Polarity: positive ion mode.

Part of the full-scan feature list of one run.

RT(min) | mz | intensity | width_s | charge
17.96 | 206.436 | 1.9e1 | 5 | -
17.97 | 293.850 | 4.5e1 | 4 | -
17.97 | 225.896 | 1.9e1 | 7 | -
17.97 | 235.955 | 1.8e1 | 5 | -
17.98 | 385.827 | 8.1e1 | 9 | -
17.98 | 223.913 | 3.9e1 | 5 | -
17.98 | 578.699 | 2.3e1 | 4 | -
17.99 | 338.842 | 8.1e1 | 7 | -
17.99 | 416.779 | 2.5e1 | 4 | -
17.99 | 210.923 | 5.8e1 | 4 | -
17.99 | 145.928 | 3.2e1 | 7 | -
17.99 | 404.808 | 2.0e1 | 6 | -
17.99 | 145.985 | 1.7e1 | 5 | -
18.00 | 185.960 | 6.6e1 | 10 | -
18.00 | 263.862 | 2.8e1 | 4 | -
18.00 | 304.890 | 2.1e1 | 14 | -
18.00 | 172.950 | 2.0e1 | 5 | -
18.00 | 148.471 | 1.5e1 | 8 | -
18.01 | 131.970 | 2.2e1 | 9 | -
18.01 | 230.888 | 1.8e1 | 8 | -
18.01 | 136.462 | 1.7e1 | 6 | -
18.02 | 386.830 | 5.8e1 | 6 | -
18.02 | 200.999 | 2.0e1 | 5 | -
18.02 | 562.662 | 1.6e1 | 5 | -
18.02 | 308.842 | 1.5e1 | 3 | -
18.03 | 338.845 | 5.9e1 | 9 | -
18.03 | 156.972 | 3.3e1 | 10 | -
18.03 | 184.987 | 2.3e1 | 6 | -
18.04 | 414.746 | 6.4e1 | 10 | -
18.04 | 236.944 | 3.9e1 | 5 | -
18.04 | 336.859 | 2.0e1 | 3 | -
18.05 | 287.889 | 6.9e1 | 16 | -
18.05 | 185.919 | 2.9e1 | 9 | -
18.05 | 241.887 | 2.6e1 | 9 | -
18.05 | 133.973 | 2.5e1 | 7 | -
18.05 | 256.884 | 2.2e1 | 4 | -
18.05 | 195.916 | 2.1e1 | 7 | -
18.05 | 299.853 | 1.8e1 | 11 | -
18.05 | 139.965 | 7.8e1 | 7 | -
18.05 | 165.448 | 6.5e1 | 14 | 2
18.05 | 125.470 | 2.2e1 | 11 | -
18.05 | 311.854 | 2.1e1 | 6 | -
18.06 | 310.850 | 5.3e1 | 7 | -
18.06 | 531.737 | 2.4e1 | 7 | -
18.06 | 134.474 | 1.9e1 | 7 | -
18.06 | 503.741 | 1.7e1 | 6 | -
18.07 | 114.967 | 7.7e1 | 20 | -
18.07 | 259.883 | 3.6e1 | 10 | -
18.08 | 276.892 | 2.6e1 | 7 | -
18.08 | 270.890 | 1.7e1 | 6 | -
18.09 | 115.967 | 5.2e1 | 14 | -
18.09 | 143.959 | 5.1e1 | 11 | -
18.09 | 147.972 | 4.4e1 | 5 | -
18.09 | 256.892 | 2.2e1 | 5 | -
18.10 | 385.821 | 3.5e1 | 3 | -
18.10 | 318.798 | 2.1e1 | 4 | -
18.10 | 117.935 | 2.5e1 | 7 | -
18.10 | 144.981 | 2.4e1 | 7 | -
18.11 | 139.966 | 7.7e1 | 13 | -
18.11 | 293.845 | 6.9e1 | 13 | -
18.11 | 410.773 | 3.6e1 | 12 | -
18.11 | 136.460 | 1.5e1 | 8 | -
18.11 | 350.873 | 1.4e1 | 4 | -
18.12 | 363.789 | 3.3e1 | 11 | -
18.12 | 453.771 | 1.7e1 | 4 | -
18.13 | 310.845 | 5.0e1 | 4 | -
18.13 | 153.941 | 1.8e1 | 6 | -
18.13 | 146.978 | 1.6e1 | 5 | -
18.14 | 276.897 | 2.5e1 | 4 | -
18.15 | 145.931 | 4.5e1 | 10 | -
18.15 | 183.979 | 1.6e1 | 3 | -
18.15 | 125.968 | 1.4e1 | 13 | -
18.16 | 144.936 | 2.2e1 | 11 | -
18.16 | 455.758 | 1.5e1 | 3 | -
18.16 | 301.878 | 1.5e1 | 4 | -
18.17 | 385.824 | 2.1e1 | 7 | -
18.19 | 169.973 | 1.6e1 | 6 | -
18.19 | 309.851 | 1.5e1 | 4 | -
18.21 | 115.969 | 3.4e1 | 6 | -
18.21 | 236.950 | 1.9e1 | 3 | -
18.25 | 338.846 | 4.2e1 | 11 | -
18.27 | 241.889 | 1.7e1 | 5 | -
18.27 | 193.921 | 8.1e1 | 12 | -
18.27 | 153.944 | 1.7e1 | 4 | -
18.29 | 259.885 | 2.0e1 | 4 | -
18.31 | 117.934 | 3.3e1 | 8 | -
18.32 | 115.970 | 2.8e1 | 10 | -
18.33 | 293.842 | 1.9e1 | 4 | -
18.33 | 363.790 | 1.7e1 | 4 | -
18.35 | 145.934 | 5.1e1 | 9 | -
18.35 | 142.959 | 3.8e1 | 5 | -
18.36 | 334.875 | 1.7e1 | 3 | -
18.37 | 117.937 | 3.2e1 | 6 | -
18.37 | 112.959 | 2.2e1 | 5 | -
18.38 | 186.956 | 3.9e1 | 2 | -
18.38 | 114.970 | 3.7e1 | 4 | -
18.38 | 310.845 | 1.7e1 | 3 | -
18.38 | 159.965 | 4.2e1 | 10 | -
18.39 | 184.985 | 1.5e1 | 6 | -
18.40 | 130.964 | 7.8e1 | 4 | -
18.43 | 143.959 | 3.9e1 | 22 | -
18.44 | 414.747 | 2.5e1 | 4 | 1
18.44 | 100.932 | 1.6e1 | 12 | -
18.45 | 118.941 | 4.4e1 | 4 | -
18.46 | 338.838 | 2.4e1 | 4 | -
18.48 | 186.957 | 5.2e1 | 14 | -
18.48 | 111.970 | 2.0e1 | 7 | -
18.49 | 118.945 | 5.0e1 | 10 | -
18.49 | 117.936 | 3.7e1 | 8 | -
18.49 | 142.964 | 3.6e1 | 4 | -
18.51 | 258.889 | 4.2e1 | 7 | -
18.51 | 408.786 | 1.5e1 | 6 | -
18.52 | 246.866 | 3.1e1 | 9 | -
18.53 | 130.965 | 7.1e1 | 4 | -
18.54 | 338.843 | 2.1e1 | 8 | -
18.54 | 414.749 | 1.7e1 | 6 | -
18.59 | 135.946 | 3.7e1 | 26 | -
18.59 | 139.961 | 2.5e1 | 5 | -
18.60 | 159.966 | 2.7e1 | 6 | -
18.63 | 258.884 | 3.9e1 | 5 | -
18.64 | 100.931 | 2.2e1 | 6 | -
18.64 | 163.937 | 1.8e1 | 8 | -
18.65 | 146.938 | 2.4e1 | 15 | -
18.66 | 143.963 | 3.1e1 | 3 | -
18.66 | 139.965 | 3.0e1 | 5 | -
18.68 | 128.954 | 5.6e1 | 4 | -
18.68 | 117.934 | 4.1e1 | 9 | -
18.68 | 135.943 | 3.0e1 | 4 | -
18.68 | 114.969 | 1.8e1 | 5 | -
18.68 | 408.785 | 1.6e1 | 3 | -
18.69 | 258.889 | 3.4e1 | 3 | -
18.70 | 145.932 | 4.5e1 | 14 | -
18.76 | 146.940 | 2.3e1 | 4 | -
18.77 | 118.943 | 6.4e1 | 41 | -
18.77 | 145.933 | 4.3e1 | 4 | -
18.79 | 128.951 | 4.9e1 | 23 | -
18.79 | 107.951 | 2.0e1 | 28 | -
18.81 | 258.885 | 2.5e1 | 6 | -
18.83 | 193.920 | 2.2e1 | 8 | -
18.87 | 146.937 | 2.8e1 | 13 | -
18.87 | 186.953 | 2.5e1 | 4 | -
18.88 | 139.962 | 2.2e1 | 5 | -
18.89 | 117.936 | 4.2e1 | 12 | -
18.91 | 258.884 | 2.7e1 | 3 | -
18.91 | 100.933 | 1.9e1 | 13 | -
18.91 | 163.941 | 1.6e1 | 8 | -
18.93 | 159.966 | 1.7e1 | 7 | -
18.93 | 143.958 | 3.7e1 | 34 | -
18.95 | 130.964 | 3.3e1 | 11 | -
18.96 | 182.967 | 1.5e1 | 9 | -
18.99 | 135.943 | 3.5e1 | 19 | -
19.04 | 100.928 | 1.6e1 | 7 | -
19.07 | 142.960 | 1.8e1 | 3 | -
19.08 | 146.938 | 2.0e1 | 8 | -
19.08 | 139.961 | 1.5e1 | 5 | -
19.12 | 163.939 | 2.1e1 | 6 | -
19.13 | 100.934 | 1.6e1 | 7 | -
19.14 | 142.963 | 1.6e1 | 6 | -
19.17 | 135.946 | 4.3e1 | 26 | -
19.17 | 107.949 | 2.1e1 | 3 | -
19.20 | 258.889 | 1.7e1 | 12 | -
19.25 | 163.945 | 1.8e1 | 6 | -
19.25 | 262.858 | 1.6e1 | 5 | -
19.36 | 128.947 | 3.5e1 | 7 | -
19.36 | 186.959 | 3.0e1 | 7 | -
19.36 | 107.952 | 2.2e1 | 10 | -
19.37 | 145.931 | 4.7e1 | 15 | -
19.39 | 143.955 | 2.5e1 | 7 | -
19.42 | 118.945 | 4.2e1 | 4 | -
19.44 | 118.943 | 3.1e1 | 3 | -
